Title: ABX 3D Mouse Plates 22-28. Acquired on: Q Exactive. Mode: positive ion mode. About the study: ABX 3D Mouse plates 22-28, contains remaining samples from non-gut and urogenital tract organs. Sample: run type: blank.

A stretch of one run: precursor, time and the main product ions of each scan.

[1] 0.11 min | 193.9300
193.9302	708
188.9248	794
184.9308	61
170.9142	420
135.0442	999
107.0494	48
84.9599	22
58.0656	253

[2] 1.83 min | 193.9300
193.9300	191
188.9246	237
170.9142	143
135.0441	999
107.0492	33
58.0656	317

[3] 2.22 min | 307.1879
307.1876	999
167.9943	81
121.1431	58

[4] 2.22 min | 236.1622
236.1622	999
225.8864	72
213.9411	110
213.9230	114
213.0109	115
212.9458	99
208.8844	64
198.8542	82
57.0701	54

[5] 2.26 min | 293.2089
293.2087	999
287.1149	61
275.2018	70
275.1616	81
205.1566	230
159.0023	58
107.0854	70

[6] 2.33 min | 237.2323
237.2329	999
219.1391	41
215.0098	31
213.9412	94
213.9226	32
193.1580	47
191.1430	306
109.0647	45
90.9764	30
75.0985	20
57.0704	32

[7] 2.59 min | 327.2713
327.2724	257
310.3097	108
268.2636	40
233.8722	28
161.0966	24
126.9235	21
101.9732	23
99.0918	36
96.0154	25
95.0858	35
95.0160	999
83.0856	35
81.0700	31
81.0012	21
77.0055	264
71.0860	30
69.0701	34
57.0704	23
55.0547	22

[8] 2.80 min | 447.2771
361.0260	145
297.1012	106
281.1049	322
278.0815	74
254.3057	73
247.0116	86
230.0017	80
229.0014	999
213.0070	251
159.0853	65
91.0575	142
73.0470	80
55.0548	62

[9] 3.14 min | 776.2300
668.0328	38
429.0890	144
371.1025	334
359.0281	462
356.0697	144
355.0701	999
341.0175	37
300.0633	50
299.0612	738
297.0818	57
285.0091	528
281.0495	133
268.9782	38
225.0433	252
223.0634	336
206.1374	32
167.0552	376
149.0444	228
91.0575	893
73.0471	664
61.0109	36
57.0882	26

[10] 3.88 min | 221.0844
221.0848	301
156.9699	99
91.0574	999
73.0470	624

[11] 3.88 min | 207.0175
184.0015	129
165.9908	61
156.9908	43
133.9747	239
116.9726	66
115.9641	999

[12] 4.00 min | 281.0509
281.0509	999
267.0001	285
265.0220	225
255.0347	216
110.0737	214
91.0575	250
63.9113	175

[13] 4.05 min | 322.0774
300.0621	150
299.0616	999
283.0311	125
281.0512	118
266.9989	35
72.9516	24

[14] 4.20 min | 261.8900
239.0949	999
221.0844	395
91.0574	352
73.0470	266
57.9535	25

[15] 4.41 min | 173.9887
162.1600	213
132.0806	775
118.9674	999
52.9360	163

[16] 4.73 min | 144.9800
144.9821	51
121.9661	999
103.9555	162
62.9294	197

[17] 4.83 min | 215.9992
193.0036	56
173.9886	438
149.1940	47
143.8686	46
87.9771	999
82.0709	50
59.0047	41

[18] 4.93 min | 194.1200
194.1167	999
145.1652	28
135.0442	573
87.9769	53
79.0100	24
58.0656	161

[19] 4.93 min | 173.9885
159.1045	235
150.9749	284
141.9836	171
132.0807	999
118.9674	865
63.0744	154

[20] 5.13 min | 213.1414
213.1419	999
197.1115	98
195.1314	144
179.1000	40
177.8037	26
145.0428	368
129.0477	248
96.0881	26

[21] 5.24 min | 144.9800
144.9821	42
121.9661	999
103.9556	175
62.9295	189

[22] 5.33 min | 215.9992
174.1035	45
173.9887	480
87.9770	999
62.9453	32

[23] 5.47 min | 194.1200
194.1163	999
135.0441	567
118.9745	66
87.9770	211
87.0476	49
58.0656	106

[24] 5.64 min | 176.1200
176.1185	999
136.0994	76
136.0871	74
135.0910	40
135.0555	39
134.0717	67
109.0761	34
94.0655	34
84.9078	33

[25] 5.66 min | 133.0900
123.9644	882
122.9697	45
117.9593	34
105.9538	88
98.0072	72
90.0008	31
89.0598	108
89.0020	214
64.9277	999
62.9295	73

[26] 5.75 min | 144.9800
144.9822	30
131.9617	35
121.9661	999
103.9556	386
62.9295	231

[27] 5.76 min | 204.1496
204.1501	511
187.1227	20
187.0984	80
186.1033	28
181.0034	22
163.1235	61
163.0981	97
163.0859	28
162.1033	89
154.9907	71
131.9743	281
124.0872	20
122.0717	118
121.9661	23
121.0759	29
113.9638	999
112.9668	29
90.9767	25
83.0607	32
72.9376	72

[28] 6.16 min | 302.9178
292.8360	250
286.8463	305
282.8519	141
280.8681	114
270.8503	90
268.8345	309
256.8855	999
255.8831	133
254.8882	127
238.8765	496
237.8774	76
236.8774	86
228.8924	66
226.8954	452
220.9051	65
219.9640	73
217.8997	88
208.8834	393
199.8909	279
192.9098	86
184.1387	64
182.8864	116
180.8884	83
84.9599	367
72.9372	65
57.9353	155

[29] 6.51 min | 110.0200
97.0095	23
96.0093	43
90.9477	29
88.0043	90
87.0041	999
77.9990	278
72.9374	38
69.9343	23

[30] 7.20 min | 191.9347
188.9248	944
184.9300	49
170.9141	535
135.0441	999
113.9639	42
107.0491	38
58.0656	294
